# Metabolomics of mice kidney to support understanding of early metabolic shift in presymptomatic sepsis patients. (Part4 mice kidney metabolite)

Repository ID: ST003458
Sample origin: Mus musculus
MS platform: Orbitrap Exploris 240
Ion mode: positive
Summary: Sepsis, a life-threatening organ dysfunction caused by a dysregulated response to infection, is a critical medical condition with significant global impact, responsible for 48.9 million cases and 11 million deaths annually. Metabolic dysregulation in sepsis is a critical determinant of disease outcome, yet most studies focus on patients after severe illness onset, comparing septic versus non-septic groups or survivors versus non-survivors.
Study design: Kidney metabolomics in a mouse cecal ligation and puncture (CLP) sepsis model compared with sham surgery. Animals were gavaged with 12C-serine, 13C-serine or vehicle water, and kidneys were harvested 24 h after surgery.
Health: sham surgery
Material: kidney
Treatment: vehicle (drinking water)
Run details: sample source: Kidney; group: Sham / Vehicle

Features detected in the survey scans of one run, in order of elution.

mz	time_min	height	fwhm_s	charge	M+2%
85.065	7.40	3.4e5	3	-	-
766.073	7.40	2.3e5	5	-	-
856.823	7.41	1.4e6	5	-	-
265.070	7.41	1.4e6	3	-	-
856.948	7.41	1.3e6	5	-	-
289.212	7.41	1.1e6	3	-	-
761.620	7.42	1.4e6	5	3	-
636.694	7.42	1.0e6	3	-	-
804.759	7.42	4.7e5	4	3	-
663.960	7.44	1.7e6	3	-	-
355.137	7.44	1.5e6	3	-	-
804.870	7.44	7.5e5	3	-	-
88.076	7.44	3.9e5	116	-	-
778.407	7.45	1.7e6	3	-	-
700.467	7.45	1.4e6	3	-	-
778.519	7.45	1.3e6	3	-	-
777.851	7.45	1.2e6	3	-	-
874.956	7.45	6.7e5	3	-	-
314.850	7.45	2.6e5	3	-	-
652.354	7.46	1.6e6	5	-	-
875.081	7.46	1.4e6	3	2	-
651.753	7.46	1.3e6	3	-	-
705.788	7.46	1.3e6	3	-	-
700.567	7.46	1.2e6	3	-	-
700.267	7.46	1.1e6	3	-	-
733.003	7.46	1.1e6	3	-	-
732.802	7.46	1.1e6	3	-	-
739.391	7.46	8.8e5	3	-	-
875.708	7.46	8.3e5	3	-	-
700.166	7.46	7.1e5	3	-	-
372.286	7.46	6.5e5	3	-	-
882.490	7.46	5.0e5	3	-	-
284.295	7.46	2.8e5	7	-	-
767.632	7.49	1.3e6	3	-	-
664.538	7.49	1.1e6	5	-	-
786.216	7.50	1.6e6	3	-	-
655.181	7.50	1.4e6	3	-	-
640.195	7.50	1.3e6	3	-	-
778.626	7.50	1.3e6	3	-	-
203.086	7.50	1.2e6	4	-	-
762.626	7.50	9.4e5	3	-	-
551.601	7.50	8.1e5	3	-	-
803.447	7.50	8.0e5	3	-	-
906.300	7.51	1.5e6	3	-	-
906.469	7.51	1.1e6	3	-	-
650.025	7.51	8.9e5	3	-	-
90.977	7.51	4.5e5	86	-	-
930.979	7.53	1.4e6	2	-	-
798.125	7.53	1.3e6	2	-	-
88.021	7.55	5.4e5	3	-	-
783.841	7.56	1.5e6	3	-	-
784.040	7.56	1.2e6	4	-	-
783.637	7.57	1.4e6	4	-	-
212.164	7.57	1.3e6	3	-	-
236.072	7.58	1.4e6	3	-	-
158.027	7.58	1.2e6	3	-	-
109.065	7.58	6.5e5	3	-	-
197.152	7.58	6.0e5	3	-	-
268.188	7.59	8.3e5	3	-	-
151.112	7.59	3.7e5	8	-	-
347.170	7.60	1.3e6	3	-	-
929.029	7.60	9.4e5	3	-	-
159.065	7.60	8.7e5	11	-	-
799.320	7.60	7.2e5	3	-	-
236.162	7.60	5.0e5	3	-	-
684.418	7.60	4.4e5	3	-	-
748.223	7.60	3.7e5	3	-	-
104.963	7.60	2.4e5	9	-	-
799.140	7.61	1.7e6	3	-	-
878.851	7.61	1.5e6	3	-	-
878.751	7.61	1.5e6	3	-	-
878.651	7.61	1.3e6	3	-	-
879.051	7.61	1.1e6	3	-	-
799.231	7.61	9.3e5	2	-	-
798.686	7.61	7.7e5	4	-	-
207.138	7.61	6.7e5	3	-	-
710.811	7.61	3.9e5	3	-	-
203.128	7.62	1.3e6	3	-	-
225.110	7.62	5.9e5	3	-	-
238.179	7.62	4.4e5	5	-	-
185.117	7.62	4.0e5	7	-	-
181.122	7.63	1.0e6	3	-	-
483.304	7.63	9.1e5	3	-	-
461.291	7.63	8.1e5	3	-	-
213.148	7.63	2.8e5	5	-	-
505.317	7.65	8.2e5	3	-	-
527.331	7.65	8.0e5	2	-	-
381.254	7.66	1.1e6	3	-	-
819.653	7.66	9.4e5	3	1	-
549.344	7.66	7.1e5	3	-	-
571.357	7.66	6.1e5	3	-	-
101.060	7.66	1.9e5	5	-	-
820.454	7.67	1.5e6	3	-	-
683.880	7.67	1.4e6	3	-	-
683.211	7.67	1.2e6	3	-	-
205.143	7.67	1.1e6	3	-	-
223.133	7.67	8.3e5	3	-	-
186.149	7.67	5.3e5	5	-	-
187.133	7.67	3.9e5	4	-	-
311.183	7.67	2.6e5	4	-	-
271.190	7.67	2.2e5	5	-	-
226.141	7.67	1.7e5	5	-	-
257.222	7.68	1.3e6	3	-	-
337.116	7.68	8.3e5	2	-	-
241.141	7.68	7.0e5	3	-	-
315.134	7.68	6.5e5	3	-	-
144.138	7.68	6.5e5	3	-	-
536.406	7.68	3.1e5	4	-	-
169.122	7.68	2.8e5	17	-	-
256.191	7.68	2.4e5	4	-	-
239.164	7.68	1.9e5	5	-	-
163.075	7.69	1.0e6	3	-	-
384.296	7.69	9.8e5	4	-	-
685.393	7.69	8.6e5	2	-	-
367.269	7.69	7.8e5	4	-	-
856.238	7.69	5.8e5	3	2	-
685.594	7.69	4.6e5	3	-	-
239.128	7.69	3.9e5	3	-	-
201.149	7.69	3.1e5	7	-	-
372.244	7.69	1.8e5	3	-	-
117.091	7.70	2.0e5	3	-	-
159.982	7.70	1.7e5	5	-	-
235.169	7.71	2.5e5	3	-	-
322.915	7.71	2.4e5	9	-	-
217.122	7.72	1.7e6	3	-	-
259.238	7.72	1.5e6	3	-	-
257.115	7.72	7.6e5	3	-	-
200.165	7.72	4.3e5	3	-	-
353.266	7.72	2.3e5	6	-	-
233.117	7.73	4.6e5	3	-	-
267.195	7.73	4.4e5	4	-	-
183.138	7.73	2.7e5	3	-	-
378.212	7.75	1.3e6	3	-	-
495.224	7.75	1.1e6	3	-	-
192.138	7.75	5.3e5	3	-	-
810.417	7.76	1.6e6	3	-	-
891.356	7.76	1.1e6	3	2	-
113.060	7.76	1.0e6	4	-	-
304.176	7.76	7.9e5	4	-	-
95.085	7.76	7.5e5	5	-	-
199.180	7.76	4.3e5	3	-	-
246.222	7.76	3.6e5	3	-	-
810.690	7.77	1.6e6	3	-	-
149.023	7.77	1.6e6	4	-	-
891.658	7.77	1.4e6	3	-	-
243.195	7.77	1.3e6	3	-	-
177.055	7.77	1.2e6	3	-	-
891.756	7.77	1.2e6	3	-	-
810.780	7.77	1.2e6	4	-	-
891.458	7.77	1.2e6	3	-	-
242.212	7.77	1.1e6	3	-	-
249.149	7.77	1.1e6	6	-	-
810.872	7.77	1.0e6	3	-	-
227.212	7.77	7.6e5	3	-	-
810.966	7.77	7.4e5	3	-	-
891.257	7.77	6.3e5	4	-	-
893.756	7.77	5.4e5	3	-	-
812.688	7.77	5.0e5	3	-	-
811.054	7.77	4.2e5	3	-	-
97.101	7.77	3.7e5	3	-	-
891.157	7.77	3.6e5	3	-	-
133.101	7.77	2.8e5	3	-	-
151.148	7.77	2.8e5	4	-	-
121.101	7.77	2.5e5	4	-	-
109.101	7.78	1.6e6	4	-	-
235.133	7.78	6.9e5	8	-	-
123.117	7.78	2.5e5	17	-	-
241.178	7.79	7.8e5	3	-	-
255.158	7.79	4.8e5	7	-	-
617.356	7.79	4.2e5	4	-	-
123.080	7.79	3.0e5	8	-	-
195.138	7.80	3.7e5	7	-	-
346.222	7.81	7.7e5	3	-	-
859.917	7.81	3.2e5	4	-	-
217.144	7.81	2.4e5	7	-	-
175.112	7.82	6.9e5	3	-	-
191.164	7.82	5.3e5	3	-	-
219.138	7.82	3.2e5	5	-	-
115.112	7.82	2.5e5	3	-	-
269.174	7.82	2.2e5	19	-	-
225.061	7.83	1.6e6	3	-	-
225.043	7.83	5.9e5	3	-	-
798.354	7.83	2.6e5	4	-	-
170.154	7.84	8.0e5	3	-	-
241.141	7.84	5.8e5	3	-	-
240.196	7.84	4.4e5	3	-	-
215.164	7.84	4.1e5	7	-	-
183.138	7.84	2.7e5	7	-	-
200.165	7.84	1.8e5	3	-	-
211.133	7.84	1.6e5	3	-	-
85.065	7.84	1.5e5	59	-	-
265.104	7.86	9.6e5	3	-	-
237.157	7.86	7.4e5	3	-	-
81.070	7.86	5.9e5	4	-	-
308.171	7.86	5.7e5	4	-	-
225.148	7.86	3.9e5	5	-	-
201.148	7.86	2.6e5	3	-	-
185.154	7.86	2.5e5	6	-	-
100.076	7.86	2.3e5	8	-	-
442.337	7.86	2.0e5	3	-	-
